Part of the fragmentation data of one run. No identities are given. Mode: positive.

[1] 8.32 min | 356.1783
medium (8 to 33%): m/z 354.1714, 338.1517, 326.9618, 310.1543, 307.1837, 264.0960, 262.1938, 228.1237, 227.1146, 226.0131, 210.1260, 210.0917, 197.0701, 182.1095, 167.0901, 133.0382, 99.0438
large (over 33%): m/z 91.0546

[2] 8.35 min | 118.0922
medium (8 to 33%): m/z 115.0885, 111.9796, 71.0886
large (over 33%): m/z 114.0440, 102.0886

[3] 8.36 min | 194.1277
medium (8 to 33%): m/z 183.0529, 177.0897, 166.0864, 161.1249, 150.0930, 146.0842, 136.0522, 134.0694, 133.0627, 110.9227, 110.0731, 105.0679, 103.0499, 95.0499, 89.0406, 79.0518
large (over 33%): m/z 135.0449, 107.0511

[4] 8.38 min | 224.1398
small (up to 8%): m/z 202.9259, 184.9675, 179.1122, 149.0203, 118.0918, 117.0726, 115.0376, 105.0470, 94.0734, 89.0438
medium (8 to 33%): m/z 132.9630, 119.0530, 95.0498, 91.0659
large (over 33%): m/z 165.0556, 121.0645, 93.0689, 91.0552

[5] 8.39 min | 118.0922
medium (8 to 33%): m/z 94.9499, 71.9326
large (over 33%): m/z 113.9638, 108.0380

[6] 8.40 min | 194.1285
small (up to 8%): m/z 188.9927, 176.0686, 162.9664, 154.9382, 141.9709, 136.0655, 136.0477, 126.9282, 122.0960, 102.0902
medium (8 to 33%): m/z 163.0074, 142.9649, 133.0617, 106.0756, 105.0699, 77.0395
large (over 33%): m/z 135.0441, 107.0517

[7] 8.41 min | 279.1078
medium (8 to 33%): m/z 238.0470, 236.0350, 236.0303, 203.0023, 201.0518, 201.0419, 179.0046, 177.9790, 173.0573, 150.0267, 136.9548, 134.9772, 121.0253
large (over 33%): m/z 219.0653, 219.0587, 176.9853, 153.9590, 149.0230

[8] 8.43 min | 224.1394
small (up to 8%): m/z 222.1199, 181.0803, 165.1454, 163.0778, 161.9732, 107.0855, 102.0438, 98.9379, 94.0778, 91.1039, 83.0132, 79.0558, 77.0475
medium (8 to 33%): m/z 103.0545, 93.0692
large (over 33%): m/z 165.0547, 121.0646, 91.0571

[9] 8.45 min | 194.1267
small (up to 8%): m/z 186.9548, 176.0747, 171.9593, 160.0482, 139.8974, 135.1190, 118.0469, 106.9889, 105.0768
medium (8 to 33%): m/z 192.1329, 138.0656, 136.0870, 136.0513, 133.0638, 122.0960, 105.0669
large (over 33%): m/z 135.0435, 107.0497

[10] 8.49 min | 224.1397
small (up to 8%): m/z 150.0311, 123.0485
medium (8 to 33%): m/z 198.9679, 191.0248, 166.0571, 119.0841, 118.0319, 116.0578, 114.9604, 107.0601, 97.0754, 95.0514, 90.9024, 77.0368
large (over 33%): m/z 165.0574, 121.0655, 93.0698, 91.0558

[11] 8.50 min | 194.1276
medium (8 to 33%): m/z 194.1316, 192.1388, 190.9677, 172.9745, 171.0511, 149.9468, 138.0674, 136.0513, 134.0693, 133.0652, 121.9709, 121.0765, 107.0678, 106.0719, 105.0675, 79.0586
large (over 33%): m/z 135.0462, 107.0477

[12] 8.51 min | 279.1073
medium (8 to 33%): m/z 205.0202, 204.0068, 203.0197, 202.9998, 200.0230, 196.0005, 191.0692, 181.9891, 174.0565, 171.0364, 167.0336, 153.9665, 153.9631, 153.9542, 82.0668
large (over 33%): m/z 219.0567, 176.9865, 149.0232

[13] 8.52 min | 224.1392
small (up to 8%): m/z 205.0949, 166.0687, 156.0832, 130.0132, 120.0512, 118.0419, 105.0439, 103.0390, 95.0469
medium (8 to 33%): m/z 224.1418, 165.0826, 103.0568, 92.0576, 79.0525
large (over 33%): m/z 165.0551, 121.0631, 93.0708, 91.0532

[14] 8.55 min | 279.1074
medium (8 to 33%): m/z 221.0124, 197.0134, 194.9971, 179.0035, 173.0550, 163.9754, 158.9763, 152.0714, 149.0163, 148.9888, 144.9580, 129.0736
large (over 33%): m/z 219.1130, 219.0599, 201.0467, 176.9840, 149.0263, 136.9538

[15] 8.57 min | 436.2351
medium (8 to 33%): m/z 400.4654, 309.8215, 204.1468, 192.9316, 130.0533, 113.9810
large (over 33%): m/z 413.0088, 392.2497, 361.1807, 308.1731, 307.1699, 307.1516, 290.1443, 272.1332, 251.9205, 177.0348, 162.0254, 87.0259

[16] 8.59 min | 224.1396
small (up to 8%): m/z 222.1450, 209.2438, 205.1256, 167.0605, 166.0529, 149.0278, 145.0665, 119.0503, 118.0469, 103.0566, 92.0591, 83.0523
medium (8 to 33%): m/z 153.9550, 121.0647, 79.0570
large (over 33%): m/z 165.0552, 93.0698, 91.0541

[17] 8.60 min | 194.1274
small (up to 8%): m/z 194.1284, 176.1092, 155.0011, 152.0139, 137.0638, 134.0694, 123.9808, 108.0556, 106.0725, 105.0752, 92.9026, 81.0307
medium (8 to 33%): m/z 192.1011, 136.0486, 105.0666
large (over 33%): m/z 135.0432, 133.0644, 107.0498

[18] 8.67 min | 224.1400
small (up to 8%): m/z 206.0981, 169.0310, 163.0778, 155.9708, 149.0259, 146.9830, 118.0419, 93.0886
medium (8 to 33%): m/z 182.0767, 165.0734, 153.8199, 122.0706, 121.0648, 119.0523, 92.0569
large (over 33%): m/z 165.0551, 93.0716, 91.0539

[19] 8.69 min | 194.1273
small (up to 8%): m/z 168.9514, 132.0669, 117.0395, 113.9614, 108.0396, 91.9152
medium (8 to 33%): m/z 192.1414, 138.0710, 138.0630, 136.0531, 136.0448, 135.0582, 133.0634, 124.9996, 106.0704, 105.0711
large (over 33%): m/z 135.0437, 107.0490

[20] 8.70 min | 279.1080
medium (8 to 33%): m/z 236.0338, 212.9872, 205.0151, 204.9549, 195.0009, 179.0163, 136.9534, 135.9370, 128.0641, 121.0350
large (over 33%): m/z 219.0605, 215.0247, 201.0490, 176.9873, 167.0325, 153.9582, 149.0311, 149.0214

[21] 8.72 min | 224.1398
small (up to 8%): m/z 178.1159, 167.9778, 163.0329, 153.0424, 107.0617, 107.0459, 94.0689
medium (8 to 33%): m/z 201.9698, 166.0619, 136.1102, 119.0505, 103.0543, 92.0581, 79.0545
large (over 33%): m/z 165.0564, 121.0637, 93.0705, 91.0537

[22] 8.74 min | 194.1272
small (up to 8%): m/z 184.9987, 161.0083, 149.9599, 121.0782, 107.0395, 71.9274
medium (8 to 33%): m/z 194.1283, 188.9275, 136.0510, 133.0675, 124.9988, 107.0502, 106.0709, 105.0698, 103.0545, 90.0462, 77.0381
large (over 33%): m/z 135.0443

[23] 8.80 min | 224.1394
medium (8 to 33%): m/z 201.0462, 184.9342, 167.0605, 146.0602, 135.9638, 120.0547, 105.0329, 93.0496, 90.0448, 85.0324, 77.0386
large (over 33%): m/z 224.1424, 166.0577, 165.0585, 121.0652, 119.0483, 93.0703, 91.0551

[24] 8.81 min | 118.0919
medium (8 to 33%): m/z 110.0586
large (over 33%): m/z 118.0949, 115.0557, 105.0611, 105.0360, 102.0577

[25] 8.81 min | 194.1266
medium (8 to 33%): m/z 192.1733, 192.1390, 188.9275, 184.9946, 165.0346, 142.9777, 136.0464, 133.0649, 118.0718, 111.0711, 107.0563, 107.0472, 105.0790, 105.0712, 105.0439, 90.9068, 89.0393
large (over 33%): m/z 135.0455

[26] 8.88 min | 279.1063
medium (8 to 33%): m/z 221.0978, 205.0160, 203.0045, 197.0117, 196.9304, 194.9999, 177.9803, 177.0183, 150.0271, 141.0758, 136.9550, 128.0631
large (over 33%): m/z 219.0596, 201.0457, 179.0039, 176.9856, 149.0239, 148.9915

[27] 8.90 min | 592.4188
small (up to 8%): m/z 557.3539, 530.6710, 505.0235, 458.0029, 442.1389, 348.6956, 336.8717, 294.1221, 274.0546, 239.1555, 230.0468, 194.1327, 107.0871, 89.0742
medium (8 to 33%): m/z 576.3730, 443.8780, 133.0848
large (over 33%): m/z 575.3700

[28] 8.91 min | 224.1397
small (up to 8%): m/z 207.9681, 163.0759, 97.0076, 95.0454, 94.0719, 92.0650
medium (8 to 33%): m/z 166.0904, 166.0579, 163.0391, 122.0668, 119.0470, 93.0865, 84.9351, 79.0532
large (over 33%): m/z 165.0549, 121.0651, 93.0696, 91.0546

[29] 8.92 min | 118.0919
medium (8 to 33%): m/z 111.9278, 85.1171
large (over 33%): m/z 108.9581, 98.9836, 91.0543, 73.8854

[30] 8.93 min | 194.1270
medium (8 to 33%): m/z 194.1242, 192.1372, 168.1006, 165.0327, 150.0931, 143.9771, 139.9680, 138.0639, 136.0763, 134.0748, 133.0653, 117.0594, 107.0744, 107.0647, 103.0530, 92.8994
large (over 33%): m/z 135.0452, 107.0499

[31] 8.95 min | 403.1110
small (up to 8%): m/z 379.8992
medium (8 to 33%): m/z 386.1168, 385.0595, 345.0845, 339.0612, 313.0995, 313.0873, 313.0301, 301.8716, 296.0970, 296.0883, 296.0802, 295.0851, 266.0805, 240.0773, 222.9513, 175.1193
large (over 33%): m/z 385.0840

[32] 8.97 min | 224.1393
medium (8 to 33%): m/z 183.0343, 181.0247, 179.1287, 167.9858, 166.0624, 165.0763, 163.0415, 137.0638, 118.0918, 105.0448, 95.0507, 92.0560, 89.0410
large (over 33%): m/z 165.0567, 121.0657, 103.0545, 93.0720, 91.0542

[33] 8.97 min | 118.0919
medium (8 to 33%): m/z 70.9247
large (over 33%): m/z 115.9622, 113.9663, 105.0376, 105.0282, 90.9491

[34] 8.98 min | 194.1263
small (up to 8%): m/z 192.1415, 164.1156, 153.0860, 138.0836, 138.0663, 136.0674, 136.0531, 122.0386, 111.9489, 110.9147, 103.0561, 89.0410, 79.0518
medium (8 to 33%): m/z 135.0283, 133.0655, 105.0694
large (over 33%): m/z 135.0443, 107.0496

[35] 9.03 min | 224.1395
small (up to 8%): m/z 222.1496, 165.0838, 163.0583, 163.0387, 105.0345, 79.0531
medium (8 to 33%): m/z 178.1231, 166.0618, 165.0708, 125.0032, 119.0497, 103.0576, 94.0727, 94.0660, 93.0701
large (over 33%): m/z 165.0559, 121.0658, 91.0547

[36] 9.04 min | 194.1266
medium (8 to 33%): m/z 192.1424, 190.9593, 171.0051, 155.9536, 153.0557, 136.0477, 133.0643, 130.0708, 128.9628, 124.9971, 115.9688, 107.0617, 105.0734, 102.0500, 90.0448, 84.9379
large (over 33%): m/z 135.0449, 107.0495

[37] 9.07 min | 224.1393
small (up to 8%): m/z 203.9260, 196.9885, 170.1254, 161.9693, 149.0222, 148.9587, 134.0943, 118.9451, 109.0508, 97.0543
medium (8 to 33%): m/z 166.0588, 165.0791, 119.0461, 103.0528
large (over 33%): m/z 165.0550, 121.0660, 93.0711, 91.0548

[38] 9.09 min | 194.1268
medium (8 to 33%): m/z 176.0716, 173.0370, 166.9794, 165.0110, 138.0654, 136.0495, 109.0684, 107.0617, 107.0489, 106.0709, 105.0691, 103.9547, 89.0391, 79.0575
large (over 33%): m/z 192.1453, 135.0538, 135.0439, 133.0664

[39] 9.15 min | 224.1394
small (up to 8%): m/z 190.9910, 178.1215, 133.0751, 130.0708, 122.0707, 122.0386, 94.0719, 93.0618
medium (8 to 33%): m/z 167.0486, 166.0667, 166.0578, 103.0551, 93.0759, 79.0538
large (over 33%): m/z 165.0553, 121.0640, 93.0687, 91.0544

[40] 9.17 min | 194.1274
small (up to 8%): m/z 168.9634, 153.9775, 149.1344, 138.0657, 135.9299, 134.0659, 133.0663, 122.0403, 103.0561, 74.0131
medium (8 to 33%): m/z 153.0519, 136.0495, 119.0837, 108.0556, 107.0513, 107.0458, 105.0784
large (over 33%): m/z 135.0450

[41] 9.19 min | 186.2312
large (over 33%): m/z 179.9759, 171.9693, 163.9646, 151.0379, 150.9551, 148.9531, 147.0127, 142.0093, 135.9710, 135.0817, 134.9625, 130.1703, 130.1599, 125.9815, 116.9685, 108.9773, 99.0247, 84.9633

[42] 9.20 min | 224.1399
small (up to 8%): m/z 207.0992, 164.0509, 155.9766, 148.9643, 135.0621, 132.9727, 115.0524, 99.0004, 91.0674, 91.0426, 90.9228
medium (8 to 33%): m/z 177.9557, 119.0494, 103.0565
large (over 33%): m/z 165.0554, 121.0650, 93.0714, 91.0547

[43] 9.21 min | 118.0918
medium (8 to 33%): m/z 114.0464, 113.9614, 105.0345, 97.0076, 90.9010
large (over 33%): m/z 118.0957

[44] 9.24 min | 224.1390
medium (8 to 33%): m/z 169.0450, 166.0707, 165.0773, 164.0764, 163.0409, 149.9824, 134.0056, 133.0593, 132.9586, 122.0741, 103.0523, 93.0606
large (over 33%): m/z 166.0599, 165.0577, 121.0660, 119.0508, 93.0685, 91.0547

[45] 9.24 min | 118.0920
medium (8 to 33%): m/z 102.9163
large (over 33%): m/z 114.0432, 105.0392

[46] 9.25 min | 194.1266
small (up to 8%): m/z 190.9720, 190.9424, 184.9655, 176.1032, 165.0464, 151.9649, 138.0675, 138.0351, 136.0513, 123.9638, 110.9147, 106.9936, 94.0645, 89.0410, 79.0559
medium (8 to 33%): m/z 133.0680
large (over 33%): m/z 135.0439, 107.0497

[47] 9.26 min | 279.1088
medium (8 to 33%): m/z 236.0389, 233.0892, 202.9980, 202.0991, 202.0439, 201.0462, 194.9928, 179.0012, 154.9660, 150.0266, 136.9530, 133.9931, 92.0488
large (over 33%): m/z 219.0602, 177.0036, 176.9848, 153.9556, 149.0242

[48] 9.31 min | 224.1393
medium (8 to 33%): m/z 167.0546, 166.0560, 164.0724, 153.9491, 135.0479, 121.0513, 119.0587, 111.9813, 111.0814, 103.0560, 102.0500, 93.0808, 92.0619, 91.0633
large (over 33%): m/z 165.0565, 121.0629, 93.0700, 91.0537

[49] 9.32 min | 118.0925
large (over 33%): m/z 113.9614, 100.0756, 97.0483, 88.9067

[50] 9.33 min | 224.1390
small (up to 8%): m/z 214.9914, 202.9827, 202.9413, 188.9676, 181.0948, 179.1226, 166.0707, 164.0744, 160.0774, 145.0832, 118.9418, 94.0719
medium (8 to 33%): m/z 103.0544, 77.0407
large (over 33%): m/z 165.0557, 121.0674, 93.0700, 91.0547

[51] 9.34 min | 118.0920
medium (8 to 33%): m/z 73.0195
large (over 33%): m/z 113.9614, 90.9550

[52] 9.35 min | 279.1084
medium (8 to 33%): m/z 236.0385, 232.1770, 209.0847, 201.0513, 201.0072, 200.0024, 195.0134, 194.9954, 171.0352, 158.9734, 153.9471, 136.9538, 118.9862, 118.9543
large (over 33%): m/z 219.0588, 176.9915, 176.9813, 149.0254

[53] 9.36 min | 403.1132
medium (8 to 33%): m/z 362.2778, 358.9290, 348.8816, 342.9936, 322.8737, 313.0959, 206.9693, 205.0227, 196.9477, 185.0800
large (over 33%): m/z 385.0812, 368.0493, 345.1089, 295.0958, 239.0936, 237.0344, 194.1221, 179.0509

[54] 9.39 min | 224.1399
small (up to 8%): m/z 194.1605, 149.0409, 133.9809, 132.9622, 132.0036, 91.0645, 81.0335
medium (8 to 33%): m/z 166.0575, 119.0497, 94.0767, 94.0690, 93.0791, 91.0507, 79.0563, 77.0424
large (over 33%): m/z 165.0556, 121.0646, 93.0693

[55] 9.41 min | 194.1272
medium (8 to 33%): m/z 192.1409, 190.9678, 142.9650, 140.9523, 138.0880, 135.0569, 125.0023, 120.9014, 110.0667, 106.0736, 105.0716, 103.0499, 89.0401, 82.0662
large (over 33%): m/z 135.0452, 134.0682, 133.0656, 107.0486

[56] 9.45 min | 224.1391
small (up to 8%): m/z 222.1770, 221.0626, 156.9762, 138.0315, 135.0501, 121.0793, 120.0596, 93.0133
medium (8 to 33%): m/z 166.0607, 149.0254, 122.0687, 121.0876, 119.0521, 79.0518
large (over 33%): m/z 165.0549, 121.0652, 93.0706, 91.0522

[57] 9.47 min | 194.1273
small (up to 8%): m/z 194.1264, 192.1394, 172.9544, 168.9972, 153.0368, 136.0477, 135.0817, 134.0695, 131.9755, 109.0972, 105.0690, 91.0543, 78.0397
medium (8 to 33%): m/z 138.0666, 133.0850, 133.0642, 107.0482
large (over 33%): m/z 135.0457

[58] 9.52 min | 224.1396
medium (8 to 33%): m/z 214.9825, 165.0783, 156.9858, 120.0599, 119.0495, 117.0677, 105.0439, 102.0485, 94.0764, 92.0635, 91.0650, 81.0341, 79.0560, 77.0409
large (over 33%): m/z 165.0556, 121.0670, 93.0694, 91.0550

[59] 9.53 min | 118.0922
large (over 33%): m/z 113.9647, 105.0345, 101.9418, 97.0724, 96.0060, 91.0587

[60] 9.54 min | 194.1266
small (up to 8%): m/z 186.9528, 181.1360, 151.0436, 141.9564, 141.0732, 138.0693, 137.1570, 107.0602, 103.0561, 90.9156, 79.0559
medium (8 to 33%): m/z 192.1330, 136.0487, 133.0636, 120.0211, 105.0706
large (over 33%): m/z 135.0444, 107.0486

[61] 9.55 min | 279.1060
medium (8 to 33%): m/z 236.0330, 220.0548, 201.0473, 201.0395, 197.0097, 195.9998, 183.0349, 177.9897, 171.0325, 170.0266, 153.9567, 153.0715, 148.9904, 129.0730
large (over 33%): m/z 219.0611, 176.9851, 149.0249, 136.9535

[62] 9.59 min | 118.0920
medium (8 to 33%): m/z 114.0039, 105.0847, 96.9458
large (over 33%): m/z 113.9647, 105.0376, 100.0787, 98.9852, 87.0131

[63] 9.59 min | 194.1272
medium (8 to 33%): m/z 192.1402, 172.9766, 149.9637, 148.0744, 146.9793, 136.0476, 124.9989, 122.0411, 118.0752, 111.0486, 110.0651, 105.0706, 90.0448, 88.9832, 81.0322
large (over 33%): m/z 135.0466, 133.0652, 107.0496

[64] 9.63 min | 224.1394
medium (8 to 33%): m/z 177.9689, 150.0256, 133.0135, 132.9666, 122.0352, 119.0469, 93.0838, 92.0635, 89.0381, 83.0663, 79.0499, 77.0435
large (over 33%): m/z 166.0604, 165.0689, 165.0541, 121.0657, 93.0696, 91.0541

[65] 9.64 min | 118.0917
small (up to 8%): m/z 108.9246
medium (8 to 33%): m/z 87.0045, 74.0170
large (over 33%): m/z 118.0881

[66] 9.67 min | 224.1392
medium (8 to 33%): m/z 203.9173, 202.9958, 198.9939, 165.0826, 152.9743, 131.9456, 119.0470, 117.0710, 110.9792, 107.0491, 106.0473, 104.0500, 103.0571, 81.0597
large (over 33%): m/z 165.0536, 121.0640, 93.0700, 91.0543

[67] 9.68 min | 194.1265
small (up to 8%): m/z 189.9221, 135.0906, 123.0469, 106.0662
medium (8 to 33%): m/z 176.0664, 138.0639, 134.0092, 133.0660, 118.9418, 116.0595, 110.0715, 107.0726, 105.0706, 91.0524, 79.0545, 77.0395
large (over 33%): m/z 135.0454, 107.0495

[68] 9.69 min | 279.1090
medium (8 to 33%): m/z 249.1777, 236.0353, 220.0623, 219.1055, 205.0164, 204.0033, 194.9920, 178.9991, 154.9625, 153.9557, 148.9905, 136.9912, 135.9460, 125.9569, 125.0126
large (over 33%): m/z 219.0563, 176.9837, 149.0253

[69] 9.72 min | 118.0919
medium (8 to 33%): m/z 73.9328
large (over 33%): m/z 112.9668, 105.0408, 102.9645

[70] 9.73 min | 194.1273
medium (8 to 33%): m/z 192.1389, 188.9655, 178.9874, 176.1174, 138.0663, 136.0596, 136.0478, 135.0301, 134.0730, 133.0642, 125.9437, 108.0558, 105.0345, 95.0485, 76.9263
large (over 33%): m/z 135.0444, 107.0493, 105.0695

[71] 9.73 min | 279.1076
medium (8 to 33%): m/z 238.0484, 220.0653, 219.1015, 205.0443, 202.9954, 195.9882, 178.9982, 177.9842, 176.9823, 173.0451, 169.1027, 158.9750, 153.9719, 153.9588, 148.9883, 118.0891
large (over 33%): m/z 219.0608, 149.0231

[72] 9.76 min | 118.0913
medium (8 to 33%): m/z 97.0528, 73.8815
large (over 33%): m/z 105.0384

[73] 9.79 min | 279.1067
medium (8 to 33%): m/z 252.9408, 238.0514, 237.0404, 215.0162, 201.0433, 196.0025, 177.9812, 153.9852, 149.0389, 149.0054, 147.9884, 135.9460, 130.9788
large (over 33%): m/z 219.0587, 202.9999, 176.9855, 153.9570, 149.0239

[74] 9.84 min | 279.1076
medium (8 to 33%): m/z 236.0315, 220.0625, 219.0694, 202.9980, 194.9961, 177.9892, 159.9593, 155.0771, 154.0783, 153.9572, 150.0256, 149.9897, 148.9921, 129.0799, 121.0277
large (over 33%): m/z 219.0564, 176.9870, 149.0253
